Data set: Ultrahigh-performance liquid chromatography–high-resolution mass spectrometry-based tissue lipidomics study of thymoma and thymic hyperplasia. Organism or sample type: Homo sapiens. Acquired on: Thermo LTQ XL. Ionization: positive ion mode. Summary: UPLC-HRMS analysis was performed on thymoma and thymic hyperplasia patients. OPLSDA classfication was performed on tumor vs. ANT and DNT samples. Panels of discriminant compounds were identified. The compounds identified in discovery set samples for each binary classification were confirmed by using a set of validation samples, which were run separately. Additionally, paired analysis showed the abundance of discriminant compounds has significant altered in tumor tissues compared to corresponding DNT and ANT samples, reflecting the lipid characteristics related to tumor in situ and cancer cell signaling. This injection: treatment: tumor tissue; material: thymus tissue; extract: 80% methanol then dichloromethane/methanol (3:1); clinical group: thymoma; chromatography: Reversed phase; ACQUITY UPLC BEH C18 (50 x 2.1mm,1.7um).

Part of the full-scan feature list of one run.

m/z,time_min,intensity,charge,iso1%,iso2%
640.587,14.87,2.9e6,1,44,8
668.618,14.89,1.1e6,1,44,6
632.633,14.92,7.5e5,1,40,6
666.602,14.92,5.0e5,1,43,-
102.127,14.94,3.3e5,-,-,-
677.690,14.94,1.9e5,1,36,3
694.633,14.95,1.9e5,1,34,5
606.617,14.97,6.1e5,1,41,4
651.674,14.97,1.6e5,1,28,4
844.677,14.98,2.0e5,1,37,8
870.693,15.00,1.6e5,1,41,10
623.644,15.02,1.8e5,1,30,4
648.628,15.03,3.9e6,1,47,10
693.686,15.03,9.9e5,1,47,7
841.715,15.03,3.7e5,1,40,7
560.575,15.03,2.7e5,1,31,4
815.701,15.08,4.7e6,1,53,13
622.613,15.08,6.0e5,1,36,4
506.528,15.11,7.9e5,1,35,3
240.268,15.11,3.7e5,1,13,-
710.628,15.11,3.1e5,1,30,7
611.644,15.11,2.5e5,1,30,3
682.596,15.11,2.3e5,1,31,3
121.122,15.13,3.7e5,-,-,-
266.284,15.13,1.7e5,1,9,10
558.559,15.15,5.0e5,1,33,-
663.675,15.15,2.4e5,1,29,-
805.811,15.15,1.8e5,1,44,12
102.127,15.16,3.8e5,-,-,-
532.544,15.18,6.6e6,1,41,7
637.660,15.18,2.7e6,1,46,8
268.300,15.18,1.8e6,1,18,1
549.570,15.18,1.6e6,1,38,4
1064.084,15.18,9.7e5,1,78,19
560.575,15.27,4.4e5,1,38,5
121.122,15.27,3.9e5,-,-,-
102.127,15.30,4.1e5,-,-,-
830.698,15.32,1.7e5,1,32,9
102.127,15.34,4.0e5,-,-,-
788.675,15.42,2.2e5,1,38,8
760.644,15.42,1.9e5,1,31,5
642.602,15.42,1.7e5,1,29,4
634.649,15.49,5.4e5,1,44,5
846.292,15.50,2.2e5,1,71,45
102.127,15.52,3.9e5,-,-,-
738.659,15.54,2.1e5,1,34,5
764.675,15.56,4.3e5,1,45,6
736.644,15.56,3.7e5,1,40,-
121.122,15.57,3.4e5,-,-,-
650.644,15.61,4.8e5,1,40,6
577.602,15.64,4.4e5,1,36,4
102.127,15.64,4.3e5,-,-,-
586.591,15.64,3.4e5,1,37,4
560.575,15.66,1.8e6,1,43,6
665.691,15.66,7.6e5,1,44,6
268.300,15.66,5.0e5,1,18,1
534.559,15.66,4.6e5,1,35,4
121.122,15.72,4.2e5,-,-,-
102.127,15.84,4.4e5,1,6,-
920.310,15.86,2.8e5,1,89,67
816.706,15.86,2.8e5,1,41,7
788.675,15.86,2.3e5,1,39,5
766.691,15.93,4.4e5,1,43,5
738.660,15.93,3.5e5,1,43,3
102.127,15.96,4.3e5,-,-,-
792.707,15.98,5.6e5,1,47,7
764.676,15.98,4.9e5,1,47,-
102.127,16.01,4.5e5,-,-,-
844.737,16.01,1.9e5,1,47,8
121.122,16.03,3.7e5,-,-,-
816.707,16.03,2.3e5,1,44,-
790.691,16.05,3.0e5,1,43,2
818.722,16.05,2.8e5,1,41,7
968.769,16.06,3.3e5,1,62,-
693.722,16.06,1.6e5,1,30,5
588.606,16.08,5.1e5,1,37,5
842.722,16.08,2.6e5,1,42,-
880.719,16.13,9.8e6,1,65,22
908.749,16.13,3.1e6,1,67,19
100.973,16.13,1.8e5,-,-,-
894.754,16.16,1.2e6,1,57,-
868.739,16.16,3.6e5,1,47,-
994.327,16.16,1.6e5,1,78,65
121.122,16.17,5.0e5,-,-,-
944.769,16.19,1.1e6,1,65,-
918.753,16.19,3.3e5,1,54,-
972.799,16.21,3.2e5,1,53,-
102.127,16.22,4.6e5,-,-,-
102.127,16.27,4.3e5,-,-,-
121.122,16.27,4.3e5,-,-,-
921.774,16.31,8.5e5,1,61,-
948.800,16.31,5.9e5,1,61,14
766.692,16.31,5.2e5,1,47,14
794.722,16.31,3.9e5,1,46,8
792.708,16.34,7.2e5,1,50,-
820.737,16.34,5.0e5,1,35,6
970.784,16.34,2.3e5,1,54,-
818.724,16.36,9.6e5,1,53,-
944.771,16.36,7.4e5,1,64,-
972.799,16.36,2.6e5,1,45,-
844.740,16.39,1.7e6,1,57,-
785.785,16.42,3.4e5,1,46,8
870.755,16.44,3.5e6,1,59,-
925.804,16.44,1.2e6,1,27,3
121.122,16.47,5.4e5,-,-,-
920.771,16.48,3.3e6,1,66,-
946.786,16.48,1.8e6,1,67,-
948.799,16.50,1.5e6,-,-,-
974.815,16.50,4.8e5,1,53,-
780.706,16.55,2.1e5,1,40,5
806.722,16.56,3.1e5,1,40,28
102.127,16.58,3.9e5,-,-,-
950.815,16.59,1.1e6,1,56,12
102.533,16.59,2.1e5,3,29,-
896.771,16.61,5.6e6,1,62,-
924.798,16.61,2.4e6,-,-,-
121.122,16.61,5.5e5,-,-,-
794.723,16.66,1.0e6,1,50,7
846.756,16.69,6.4e6,1,59,27
820.739,16.69,3.0e6,1,56,20
100.090,16.70,3.3e5,-,-,-
872.771,16.72,1.8e7,1,62,25
898.786,16.72,1.3e7,1,63,-
121.122,16.73,6.7e5,-,-,-
922.786,16.75,4.1e6,1,65,-
102.127,16.76,3.7e5,-,-,-
813.816,16.76,2.6e5,1,49,11
102.533,16.76,2.4e5,-,-,-
121.122,16.78,6.4e5,-,-,-
949.803,16.81,9.1e5,-,-,-
974.814,16.81,2.8e5,1,58,-
976.830,16.82,2.9e5,1,48,-
102.757,16.82,2.6e5,-,-,-
102.869,16.84,2.0e5,-,-,-
950.815,16.85,1.3e6,1,57,-
860.771,16.85,6.2e5,1,55,21
834.754,16.85,6.2e5,1,48,21
808.738,16.85,4.8e5,1,44,5
102.127,16.85,4.0e5,-,-,-
886.786,16.85,3.7e5,1,44,-
924.802,16.87,5.9e6,1,65,-
952.830,16.87,1.5e6,1,55,13
102.757,16.87,3.5e5,3,20,-
978.845,16.87,1.6e5,1,59,17
102.981,16.88,1.7e5,-,-,-
121.122,16.92,5.9e5,-,-,-
100.090,16.95,5.4e5,-,-,-
100.202,16.95,3.2e5,-,-,-
874.787,16.99,2.9e7,1,60,24
900.801,16.99,1.7e7,1,63,-
848.771,16.99,1.2e7,1,59,21
822.755,16.99,3.6e6,1,57,12
100.090,16.99,9.8e5,3,14,-
100.202,16.99,6.1e5,-,-,-
100.314,16.99,3.8e5,-,-,-
796.737,16.99,2.1e5,1,43,13
930.836,17.02,2.5e5,1,17,-
121.122,17.03,7.3e5,-,-,-
102.981,17.05,1.9e5,3,29,-
862.786,17.13,9.6e5,1,54,23
836.770,17.13,7.2e5,1,50,8
121.122,17.13,7.0e5,-,-,-
888.801,17.13,7.0e5,1,55,-
810.753,17.13,2.1e5,1,40,11
952.832,17.14,1.7e6,1,66,-
102.127,17.14,4.3e5,-,-,-
980.861,17.14,2.9e5,1,56,15
954.845,17.17,1.6e6,1,52,13
824.770,17.17,1.3e6,1,52,10
853.804,17.17,1.7e5,-,-,-
926.817,17.19,5.6e6,1,65,-
102.981,17.19,3.3e5,-,-,-
882.790,17.19,2.3e5,1,57,12
100.091,17.19,1.9e5,-,-,-
526.291,17.20,2.9e5,1,17,-
103.093,17.20,2.2e5,-,-,-
100.426,17.20,1.5e5,-,-,-
876.803,17.26,2.1e7,1,61,26
902.817,17.26,1.3e7,1,63,-
100.314,17.26,7.9e5,3,14,-
100.538,17.26,3.1e5,-,-,-
850.787,17.28,1.0e7,1,59,18
100.426,17.28,4.9e5,-,-,-
121.122,17.29,7.7e5,-,-,-
930.845,17.31,2.0e6,1,55,-
928.831,17.32,3.1e6,1,61,-
103.205,17.32,1.7e5,-,-,-
502.291,17.34,1.2e6,1,25,2
121.122,17.34,7.7e5,-,-,-
724.526,17.35,3.9e5,1,33,6
121.122,17.37,7.7e5,-,-,-
956.861,17.37,5.4e5,1,54,-
954.847,17.39,7.9e5,1,60,-
102.127,17.39,5.0e5,-,-,-
890.817,17.40,5.1e5,1,52,27
864.801,17.40,4.6e5,1,48,8
102.127,17.43,5.1e5,-,-,-
852.801,17.45,1.7e6,1,57,14
881.835,17.45,3.2e5,1,20,4
526.291,17.48,1.8e5,1,15,-
